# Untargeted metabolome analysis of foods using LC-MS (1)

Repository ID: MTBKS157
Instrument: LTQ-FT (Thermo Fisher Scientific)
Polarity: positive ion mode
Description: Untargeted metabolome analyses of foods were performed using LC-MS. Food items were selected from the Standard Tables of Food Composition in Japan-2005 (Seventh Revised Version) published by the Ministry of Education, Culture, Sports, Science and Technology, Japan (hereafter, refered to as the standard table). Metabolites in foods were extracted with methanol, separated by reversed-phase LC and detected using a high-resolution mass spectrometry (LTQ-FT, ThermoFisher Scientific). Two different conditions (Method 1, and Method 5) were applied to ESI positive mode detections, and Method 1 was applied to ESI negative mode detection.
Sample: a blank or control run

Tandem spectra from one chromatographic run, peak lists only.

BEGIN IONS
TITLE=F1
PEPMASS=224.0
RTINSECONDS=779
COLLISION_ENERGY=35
182.9 100
207.1 56
203.0 4
END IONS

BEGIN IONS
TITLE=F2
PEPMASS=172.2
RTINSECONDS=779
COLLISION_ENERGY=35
130.9 100
154.0 8
148.9 7
112.9 3
91.2 2
154.9 2
137.0 2
99.0 2
129.9 1
90.5 1
89.0 1
END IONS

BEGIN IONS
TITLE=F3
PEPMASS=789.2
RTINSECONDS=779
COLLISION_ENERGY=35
696.4 100
709.2 62
END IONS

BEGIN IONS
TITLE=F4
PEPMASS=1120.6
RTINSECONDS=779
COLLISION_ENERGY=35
989.9 100
1059.3 88
767.0 87
END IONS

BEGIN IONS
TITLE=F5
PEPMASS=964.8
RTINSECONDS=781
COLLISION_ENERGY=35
858.7 100
837.1 74
342.4 37
END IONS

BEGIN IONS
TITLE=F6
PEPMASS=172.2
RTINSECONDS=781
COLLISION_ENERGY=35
130.9 100
71.1 6
154.3 2
149.0 2
111.7 2
END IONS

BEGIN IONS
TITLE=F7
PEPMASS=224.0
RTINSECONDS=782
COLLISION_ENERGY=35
183.0 100
206.1 14
203.9 13
207.1 8
END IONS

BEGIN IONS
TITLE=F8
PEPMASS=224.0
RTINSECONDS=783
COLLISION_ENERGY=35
182.9 100
207.2 19
208.0 9
206.0 5
165.1 4
197.0 3
200.6 3
179.6 3
153.4 2
146.1 2
203.7 2
181.8 1
203.1 1
99.0 1
178.0 1
END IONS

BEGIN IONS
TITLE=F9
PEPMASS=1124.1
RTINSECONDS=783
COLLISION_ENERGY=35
678.3 100
991.7 30
407.8 25
END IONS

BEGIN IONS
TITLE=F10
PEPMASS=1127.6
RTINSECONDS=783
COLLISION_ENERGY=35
523.2 100
END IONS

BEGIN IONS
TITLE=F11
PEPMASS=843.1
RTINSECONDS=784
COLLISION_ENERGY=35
802.7 100
END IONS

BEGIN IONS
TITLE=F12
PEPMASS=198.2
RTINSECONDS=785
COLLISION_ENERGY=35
156.9 100
97.0 44
107.1 42
179.9 41
83.0 39
125.1 32
121.1 27
95.0 26
81.0 15
99.8 14
76.9 13
138.0 12
128.4 11
127.7 11
72.0 11
85.9 9
93.0 8
142.2 7
END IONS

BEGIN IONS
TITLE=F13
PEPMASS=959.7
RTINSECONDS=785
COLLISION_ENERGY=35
913.8 100
END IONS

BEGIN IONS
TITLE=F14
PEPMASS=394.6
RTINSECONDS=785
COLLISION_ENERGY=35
374.0 100
349.2 77
278.3 57
377.6 36
348.4 34
235.2 28
350.8 17
END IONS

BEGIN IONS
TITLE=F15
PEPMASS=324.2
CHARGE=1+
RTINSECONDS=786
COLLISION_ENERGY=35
268.1 100
212.2 2
308.3 1
315.5 1
END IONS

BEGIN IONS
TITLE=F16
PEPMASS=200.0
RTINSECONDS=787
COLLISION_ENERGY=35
158.9 100
116.2 7
120.9 4
176.7 4
122.2 3
182.0 3
170.9 2
172.1 2
130.1 1
END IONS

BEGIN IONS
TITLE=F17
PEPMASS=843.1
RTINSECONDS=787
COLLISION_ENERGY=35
494.8 100
END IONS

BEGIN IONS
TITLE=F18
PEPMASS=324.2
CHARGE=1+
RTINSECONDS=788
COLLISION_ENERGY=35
268.2 100
212.0 3
END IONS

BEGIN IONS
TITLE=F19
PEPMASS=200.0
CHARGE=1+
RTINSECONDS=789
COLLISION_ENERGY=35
158.9 100
182.0 7
199.8 4
107.0 2
176.7 2
126.0 2
164.1 1
94.9 1
END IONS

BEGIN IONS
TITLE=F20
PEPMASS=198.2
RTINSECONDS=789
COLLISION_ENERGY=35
156.7 100
97.1 64
107.0 62
121.0 49
94.9 43
180.1 29
128.3 27
114.0 27
69.0 24
83.1 21
100.0 20
84.0 18
135.0 15
93.1 12
111.0 12
123.2 11
125.2 9
71.9 8
END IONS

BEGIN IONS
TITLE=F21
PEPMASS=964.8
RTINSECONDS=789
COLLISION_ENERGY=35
965.1 100
END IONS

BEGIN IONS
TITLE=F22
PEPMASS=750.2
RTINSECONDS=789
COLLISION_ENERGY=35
750.5 100
726.5 44
707.8 32
END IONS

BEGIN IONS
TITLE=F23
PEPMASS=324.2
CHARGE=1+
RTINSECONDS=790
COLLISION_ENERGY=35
268.2 100
212.2 3
END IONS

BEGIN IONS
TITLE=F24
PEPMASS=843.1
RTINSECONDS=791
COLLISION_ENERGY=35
706.0 100
END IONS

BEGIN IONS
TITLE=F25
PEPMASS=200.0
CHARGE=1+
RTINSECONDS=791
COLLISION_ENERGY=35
158.9 100
81.0 7
93.8 5
71.9 4
69.4 4
122.1 3
141.0 3
123.9 2
156.1 1
129.0 1
182.1 1
END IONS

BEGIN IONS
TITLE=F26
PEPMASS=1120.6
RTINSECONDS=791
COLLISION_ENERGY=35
954.4 100
691.6 60
554.1 45
END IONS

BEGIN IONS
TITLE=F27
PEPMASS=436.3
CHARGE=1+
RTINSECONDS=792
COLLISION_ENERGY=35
391.0 100
357.3 6
260.9 5
415.6 5
374.9 3
279.1 3
260.3 1
237.1 1
END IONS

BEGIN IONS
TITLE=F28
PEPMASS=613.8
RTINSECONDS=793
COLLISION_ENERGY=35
511.6 100
468.1 71
309.0 53
465.8 45
307.8 31
END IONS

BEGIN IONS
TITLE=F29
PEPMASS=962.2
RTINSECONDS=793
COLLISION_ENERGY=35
283.6 100
END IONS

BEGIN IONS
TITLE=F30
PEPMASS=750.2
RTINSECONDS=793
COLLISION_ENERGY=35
491.0 100
END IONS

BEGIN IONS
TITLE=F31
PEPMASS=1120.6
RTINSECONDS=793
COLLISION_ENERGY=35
530.9 100
601.3 50
454.7 46
END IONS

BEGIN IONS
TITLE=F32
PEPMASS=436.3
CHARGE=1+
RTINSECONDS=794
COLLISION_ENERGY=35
391.1 100
261.0 5
279.1 4
259.8 2
418.3 1
END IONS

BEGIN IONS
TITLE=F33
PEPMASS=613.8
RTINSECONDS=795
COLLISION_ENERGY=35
455.3 100
596.9 41
595.2 29
581.9 28
604.7 14
261.2 13
575.5 11
457.2 11
572.7 10
END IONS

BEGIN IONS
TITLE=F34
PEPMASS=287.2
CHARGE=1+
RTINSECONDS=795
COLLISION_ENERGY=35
246.0 100
198.8 35
224.8 28
189.0 25
269.3 23
223.1 9
END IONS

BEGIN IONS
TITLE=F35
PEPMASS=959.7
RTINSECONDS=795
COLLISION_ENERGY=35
432.0 100
END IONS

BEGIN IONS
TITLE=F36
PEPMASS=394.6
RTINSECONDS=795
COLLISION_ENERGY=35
339.1 100
353.0 70
243.0 67
354.1 39
297.2 37
386.3 33
101.0 30
296.4 28
351.3 24
168.0 15
375.8 15
END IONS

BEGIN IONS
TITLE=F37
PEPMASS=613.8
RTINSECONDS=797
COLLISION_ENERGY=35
571.0 100
614.0 94
397.2 51
END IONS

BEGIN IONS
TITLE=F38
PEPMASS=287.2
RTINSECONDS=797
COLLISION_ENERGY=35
199.1 100
269.2 95
274.6 83
251.3 79
227.3 61
165.0 57
257.2 51
125.9 43
259.3 38
245.3 25
163.0 21
175.1 18
183.2 18
126.9 15
END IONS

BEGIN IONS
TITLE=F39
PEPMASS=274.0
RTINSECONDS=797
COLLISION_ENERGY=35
253.3 100
255.0 58
232.9 30
256.2 30
149.2 28
132.9 25
199.1 21
79.1 19
231.1 15
257.3 14
243.5 9
240.0 7
189.2 7
230.2 7
109.1 5
217.2 5
121.3 5
END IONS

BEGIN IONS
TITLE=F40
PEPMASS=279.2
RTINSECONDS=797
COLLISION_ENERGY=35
204.9 100
167.0 55
261.2 34
148.9 34
236.9 23
201.1 17
215.3 16
237.7 14
175.3 13
251.2 9
233.9 7
187.0 5
129.2 4
END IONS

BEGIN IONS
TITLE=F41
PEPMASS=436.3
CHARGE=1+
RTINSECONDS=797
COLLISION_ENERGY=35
392.3 100
391.5 74
281.8 24
416.4 20
379.9 19
221.0 18
228.3 17
395.9 14
279.0 8
420.3 7
END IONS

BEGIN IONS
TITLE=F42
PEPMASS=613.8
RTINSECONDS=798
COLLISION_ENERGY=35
371.2 100
568.7 58
547.8 54
595.3 48
596.1 32
613.8 23
511.2 23
END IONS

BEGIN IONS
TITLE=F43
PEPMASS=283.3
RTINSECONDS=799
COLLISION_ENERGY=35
265.2 100
247.2 36
241.5 18
177.0 15
149.2 9
109.0 8
169.2 7
95.1 6
135.0 6
227.2 5
185.1 5
163.1 5
199.2 4
136.9 4
151.2 4
187.2 3
259.9 3
88.9 3
END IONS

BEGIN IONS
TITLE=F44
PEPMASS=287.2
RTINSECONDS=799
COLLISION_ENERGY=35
269.1 100
199.0 59
251.3 41
259.1 39
246.0 34
111.0 28
247.0 27
223.1 26
230.9 19
175.1 17
209.1 15
225.1 15
187.0 15
213.0 14
156.8 13
227.0 13
161.0 13
255.8 10
END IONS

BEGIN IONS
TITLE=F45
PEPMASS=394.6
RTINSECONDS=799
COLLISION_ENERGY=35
349.2 100
353.4 79
209.3 73
376.5 72
348.0 49
377.6 44
237.2 36
282.0 18
366.1 17
END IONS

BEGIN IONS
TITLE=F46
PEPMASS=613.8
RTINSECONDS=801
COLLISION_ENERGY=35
577.2 100
266.8 56
595.9 33
338.3 28
END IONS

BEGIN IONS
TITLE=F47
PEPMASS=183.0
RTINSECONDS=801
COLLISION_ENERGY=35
141.9 100
122.8 4
165.1 2
159.8 1
END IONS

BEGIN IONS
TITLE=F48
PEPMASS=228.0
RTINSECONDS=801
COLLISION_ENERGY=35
187.0 100
209.3 7
167.8 4
184.2 3
72.1 3
121.2 2
165.0 2
198.0 2
172.2 2
193.2 1
149.0 1
210.1 1
END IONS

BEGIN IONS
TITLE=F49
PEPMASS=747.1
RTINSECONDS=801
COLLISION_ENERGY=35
718.8 100
674.6 33
339.6 28
END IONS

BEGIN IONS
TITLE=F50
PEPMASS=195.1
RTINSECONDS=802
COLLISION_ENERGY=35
138.0 100
177.1 18
133.1 17
89.2 13
154.0 5
151.6 5
END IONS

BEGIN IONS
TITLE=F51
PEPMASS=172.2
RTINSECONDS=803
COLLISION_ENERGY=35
131.0 100
154.0 11
148.5 9
157.1 5
155.2 4
130.3 4
88.1 3
162.6 2
136.0 2
102.4 1
127.1 1
END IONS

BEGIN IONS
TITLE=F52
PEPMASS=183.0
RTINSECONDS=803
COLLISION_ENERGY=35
141.9 100
159.7 3
165.2 1
END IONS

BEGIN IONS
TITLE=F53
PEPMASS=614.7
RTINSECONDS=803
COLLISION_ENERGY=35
587.2 100
456.2 99
385.3 93
596.8 73
411.2 33
END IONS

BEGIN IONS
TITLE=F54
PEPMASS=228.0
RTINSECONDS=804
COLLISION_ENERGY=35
187.0 100
209.0 5
210.0 4
191.1 3
184.0 3
211.0 2
149.1 2
169.1 2
192.1 1
END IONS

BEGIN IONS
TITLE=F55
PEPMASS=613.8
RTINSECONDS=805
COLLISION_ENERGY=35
596.3 100
570.6 69
527.1 58
583.8 39
567.6 36
606.9 27
454.6 18
END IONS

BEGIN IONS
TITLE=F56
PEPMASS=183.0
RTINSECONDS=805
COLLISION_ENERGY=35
141.9 100
159.7 2
165.1 1
END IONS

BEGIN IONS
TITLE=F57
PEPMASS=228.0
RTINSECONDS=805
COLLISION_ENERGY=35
186.9 100
184.1 7
204.9 5
163.1 4
210.0 4
154.1 2
209.0 2
211.3 1
59.3 1
END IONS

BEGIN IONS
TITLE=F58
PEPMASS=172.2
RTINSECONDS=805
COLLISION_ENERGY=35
131.0 100
154.1 9
125.8 3
113.0 3
114.0 2
100.9 2
148.8 2
155.0 2
57.1 2
END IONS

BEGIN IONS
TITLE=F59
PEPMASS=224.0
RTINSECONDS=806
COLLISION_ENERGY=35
182.9 100
207.1 13
169.6 8
208.1 5
END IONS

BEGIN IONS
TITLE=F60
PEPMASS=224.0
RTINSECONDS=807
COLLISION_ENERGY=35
182.9 100
217.9 20
200.8 13
207.1 8
205.7 7
150.7 5
175.3 5
105.5 4
111.9 4
178.0 4
194.1 2
END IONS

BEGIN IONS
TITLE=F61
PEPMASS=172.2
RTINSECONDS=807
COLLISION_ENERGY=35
130.9 100
153.9 10
125.9 4
115.9 3
89.2 3
141.9 2
149.0 2
135.1 2
110.0 2
72.0 1
112.9 1
122.9 1
58.1 1
88.1 1
144.0 1
END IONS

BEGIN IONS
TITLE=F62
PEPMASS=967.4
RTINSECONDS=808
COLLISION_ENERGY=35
927.4 100
499.0 65
341.6 49
924.5 49
874.0 43
END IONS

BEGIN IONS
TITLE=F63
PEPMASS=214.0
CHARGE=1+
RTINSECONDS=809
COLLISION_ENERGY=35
172.9 100
158.0 2
196.0 2
190.6 1
END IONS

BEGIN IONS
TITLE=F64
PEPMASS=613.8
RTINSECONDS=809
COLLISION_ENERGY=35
590.5 100
455.1 85
559.8 48
606.8 47
473.3 41
525.1 39
337.8 38
581.5 25
END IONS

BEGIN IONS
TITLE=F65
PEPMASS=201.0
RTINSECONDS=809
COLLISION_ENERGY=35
159.9 100
155.0 6
183.0 4
177.8 3
171.0 1
END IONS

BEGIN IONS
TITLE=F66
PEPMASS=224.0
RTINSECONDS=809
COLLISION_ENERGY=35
182.9 100
207.3 18
177.9 11
165.0 6
203.0 3
204.2 3
208.0 3
136.1 2
206.1 1
177.3 1
END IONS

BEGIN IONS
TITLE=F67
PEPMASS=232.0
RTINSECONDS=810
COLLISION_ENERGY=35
191.0 100
208.9 6
214.8 5
188.9 3
174.1 2
189.9 2
199.1 2
204.2 2
201.8 1
214.1 1
196.4 1
END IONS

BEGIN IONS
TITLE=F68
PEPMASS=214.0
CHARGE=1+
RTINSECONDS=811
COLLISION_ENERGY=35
172.9 100
196.1 1
END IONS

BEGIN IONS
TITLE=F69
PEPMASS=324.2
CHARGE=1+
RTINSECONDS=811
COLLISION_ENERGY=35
268.2 100
212.3 4
END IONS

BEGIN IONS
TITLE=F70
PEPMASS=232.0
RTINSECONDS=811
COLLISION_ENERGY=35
190.9 100
211.5 4
189.9 4
214.4 4
217.5 3
187.8 2
209.1 2
174.1 1
END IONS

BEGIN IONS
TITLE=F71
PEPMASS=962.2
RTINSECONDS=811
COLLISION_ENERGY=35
516.2 100
943.6 74
471.4 70
END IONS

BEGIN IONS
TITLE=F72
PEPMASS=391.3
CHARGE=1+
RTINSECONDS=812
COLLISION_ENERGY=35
166.9 100
149.2 95
280.0 94
150.1 75
352.7 43
260.5 38
320.1 32
374.5 32
351.0 32
168.2 31
304.9 30
243.0 19
347.6 19
261.2 18
279.0 13
262.0 9
303.0 8
346.1 8
END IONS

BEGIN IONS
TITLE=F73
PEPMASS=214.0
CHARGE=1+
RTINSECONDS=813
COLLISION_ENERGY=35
172.8 100
190.7 1
END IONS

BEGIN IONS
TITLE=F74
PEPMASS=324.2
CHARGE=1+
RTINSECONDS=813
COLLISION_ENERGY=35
268.2 100
212.1 2
END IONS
